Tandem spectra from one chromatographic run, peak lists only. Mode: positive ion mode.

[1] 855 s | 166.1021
83.0599 <10> / 107.9612 <9> / 111.0497 <5> / 115.9586 <8> / 119.9698 <4> / 122.0879 <6> / 123.0889 <8> / 124.0842 <21> / 125.0833 <26> / 125.1081 <7> / 148.0851 <25> / 166.0990 <100>

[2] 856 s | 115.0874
92.9512 <13> / 115.0882 <100>

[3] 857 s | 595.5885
90.9769 <17> / 226.9529 <38> / 254.2830 <16> / 258.8897 <18> / 282.3194 <32> / 295.6878 <16> / 352.8055 <20> / 362.9306 <21> / 387.9835 <18> / 470.9330 <18> / 512.0051 <16> / 520.5771 <19> / 537.5378 <17> / 538.5892 <100> / 539.5964 <27> / 540.6074 <23> / 593.6062 <22> / 595.5944 <32>

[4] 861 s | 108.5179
98.9294 <100>

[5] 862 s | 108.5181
98.0126 <100> / 106.0123 <63>

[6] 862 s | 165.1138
81.0435 <12> / 83.0607 <7> / 119.9728 <6> / 123.0939 <23> / 124.0885 <49> / 125.0807 <5> / 126.0538 <7> / 134.9599 <7> / 141.9825 <6> / 148.0781 <6> / 149.0814 <6> / 165.1113 <100>

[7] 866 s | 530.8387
80.9495 <7> / 90.9764 <42> / 158.9661 <19> / 159.9707 <5> / 190.9077 <10> / 226.9517 <100> / 227.0492 <9> / 228.9505 <7> / 284.8014 <7> / 294.9399 <9> / 330.2408 <8> / 354.0084 <6> / 360.9167 <5> / 362.9355 <8> / 395.7919 <6> / 448.7889 <6> / 472.2088 <5> / 500.2354 <7>

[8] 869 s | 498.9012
80.9466 <6> / 87.0435 <6> / 90.9766 <39> / 158.9667 <21> / 160.0346 <6> / 193.0275 <7> / 226.9532 <100> / 227.9545 <11> / 252.8791 <7> / 284.8064 <9> / 320.8715 <8> / 362.1003 <7> / 362.9352 <29> / 381.0885 <8> / 381.1180 <7> / 412.8049 <7> / 430.9212 <11> / 495.5640 <7>

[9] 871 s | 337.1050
101.0802 <10> / 137.1338 <7> / 190.8924 <9> / 204.1251 <8> / 208.9520 <6> / 251.0195 <7> / 272.9495 <8> / 292.0195 <9> / 334.9385 <5> / 335.1792 <6> / 335.2183 <13> / 337.1068 <100>

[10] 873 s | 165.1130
81.0434 <6> / 82.0691 <7> / 83.0641 <9> / 84.0423 <8> / 123.0513 <7> / 123.0865 <8> / 124.0894 <38> / 125.0849 <24> / 125.1064 <16> / 145.9552 <9> / 148.0888 <35> / 149.0944 <10> / 165.1108 <100>

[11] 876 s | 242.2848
85.1009 <7> / 90.9758 <3> / 106.9461 <3> / 107.9653 <5> / 125.0995 <3> / 129.9338 <2> / 174.9349 <2> / 175.0375 <2> / 184.8927 <4> / 192.0827 <3> / 199.1046 <2> / 199.2226 <3> / 202.1397 <2> / 215.1272 <2> / 224.1180 <3> / 242.2866 <100>

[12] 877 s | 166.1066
83.0569 <8> / 86.9877 <6> / 97.0738 <8> / 108.0781 <6> / 123.0881 <5> / 124.0855 <28> / 124.1110 <6> / 125.0824 <34> / 126.1014 <7> / 148.0887 <11> / 166.1047 <100>

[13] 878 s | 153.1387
109.0741 <10> / 110.0693 <15> / 112.0760 <12> / 112.0933 <13> / 136.0344 <10> / 153.1401 <100>

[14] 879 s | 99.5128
74.9380 <3> / 79.0017 <3> / 88.0043 <43> / 96.9769 <2> / 97.0097 <100> / 98.0085 <11>

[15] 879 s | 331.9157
131.8664 <6> / 168.8951 <7> / 178.8839 <11> / 196.8861 <23> / 203.8819 <9> / 204.8848 <9> / 228.8800 <28> / 230.8743 <11> / 250.8685 <10> / 268.8730 <27> / 283.8874 <35> / 285.8799 <12> / 286.8817 <100> / 287.8849 <17> / 288.8813 <45> / 306.9121 <7> / 309.9000 <21> / 311.8997 <8>

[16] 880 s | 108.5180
86.9722 <4> / 87.0057 <26> / 88.0058 <5> / 96.0095 <37> / 97.0077 <17> / 98.0135 <100> / 101.0078 <5> / 106.0154 <7> / 107.0169 <10>

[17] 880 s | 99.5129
87.0061 <6> / 88.0039 <25> / 89.0044 <6> / 89.0811 <2> / 92.9481 <5> / 96.0092 <4> / 97.0104 <100> / 98.0082 <15>

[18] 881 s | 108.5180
75.1035 <7> / 85.9880 <5> / 86.0076 <4> / 87.0041 <83> / 89.0060 <6> / 95.0115 <4> / 96.0098 <100> / 97.0195 <6> / 98.0131 <83> / 99.0134 <9> / 101.0064 <5> / 105.0172 <13> / 106.0154 <4> / 107.0173 <13>

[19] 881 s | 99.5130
79.0015 <6> / 82.0639 <3> / 87.0052 <9> / 88.0047 <56> / 89.9496 <5> / 90.9527 <4> / 92.9484 <4> / 96.0102 <15> / 97.0103 <100> / 97.0931 <3> / 98.0063 <26>

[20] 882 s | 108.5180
81.9392 <4> / 86.0068 <17> / 87.0057 <100> / 87.0649 <4> / 87.1127 <5> / 88.0213 <5> / 90.9494 <3> / 95.0122 <4> / 96.0104 <99> / 96.0609 <4> / 97.0099 <15> / 98.0152 <54> / 99.0138 <5> / 99.9382 <5> / 104.0379 <6> / 105.0137 <20> / 106.0163 <4> / 107.0157 <6>

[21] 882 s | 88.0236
76.9338 <54> / 85.0078 <63> / 86.0097 <100>

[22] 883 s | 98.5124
77.9991 <21> / 81.0773 <5> / 82.9956 <8> / 86.0093 <4> / 87.0040 <78> / 87.0520 <5> / 88.0054 <4> / 88.0250 <4> / 90.9488 <20> / 95.0120 <4> / 96.0093 <100> / 97.0103 <24>

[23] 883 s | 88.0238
78.0008 <100> / 82.9898 <64> / 86.0043 <91>

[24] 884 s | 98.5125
76.0038 <3> / 79.0193 <3> / 82.9975 <4> / 87.0043 <100> / 88.0064 <13> / 88.0226 <5> / 90.9475 <2> / 94.0097 <2> / 95.0112 <3> / 96.0098 <71> / 97.0104 <30>

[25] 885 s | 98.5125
77.9999 <8> / 86.0066 <8> / 86.9826 <4> / 87.0043 <88> / 88.0027 <4> / 88.0255 <5> / 89.1212 <2> / 90.9490 <6> / 92.9504 <2> / 95.0119 <10> / 96.0097 <100> / 96.0393 <5> / 97.0099 <12>

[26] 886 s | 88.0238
78.0015 <17> / 86.0071 <100>

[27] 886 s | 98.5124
78.0027 <2> / 86.0077 <4> / 87.0044 <100> / 88.0059 <4> / 90.9482 <10> / 95.0100 <4> / 96.0097 <89> / 97.0102 <5>

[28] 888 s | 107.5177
77.0002 <7> / 85.8715 <5> / 86.0080 <100> / 86.1047 <6> / 94.0048 <11> / 95.0122 <66> / 96.0100 <16> / 96.0960 <8> / 98.0129 <25> / 99.0103 <7> / 105.0133 <14>

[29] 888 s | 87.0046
77.0006 <27> / 87.0050 <100>

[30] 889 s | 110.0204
77.9993 <5> / 86.0072 <6> / 87.0046 <100> / 88.0062 <3> / 90.9490 <2> / 95.0115 <4> / 96.0097 <69> / 98.0140 <7> / 99.0133 <24> / 99.9481 <2> / 105.0151 <7> / 108.0190 <3> / 110.0195 <8>

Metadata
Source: Citrus sinensis
Instrument: maXis 4G
Preparation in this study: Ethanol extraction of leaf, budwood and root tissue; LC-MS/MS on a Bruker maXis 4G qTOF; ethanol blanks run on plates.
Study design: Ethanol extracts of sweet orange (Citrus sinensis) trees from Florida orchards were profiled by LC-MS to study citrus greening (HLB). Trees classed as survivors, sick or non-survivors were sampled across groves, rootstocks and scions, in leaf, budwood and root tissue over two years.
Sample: material: Budwood; extract: ethanol; genotype: rootstock Swingle; disease rating: 4.5; setting: orchard grove; health: Sick; strain: Valencia scion
Title: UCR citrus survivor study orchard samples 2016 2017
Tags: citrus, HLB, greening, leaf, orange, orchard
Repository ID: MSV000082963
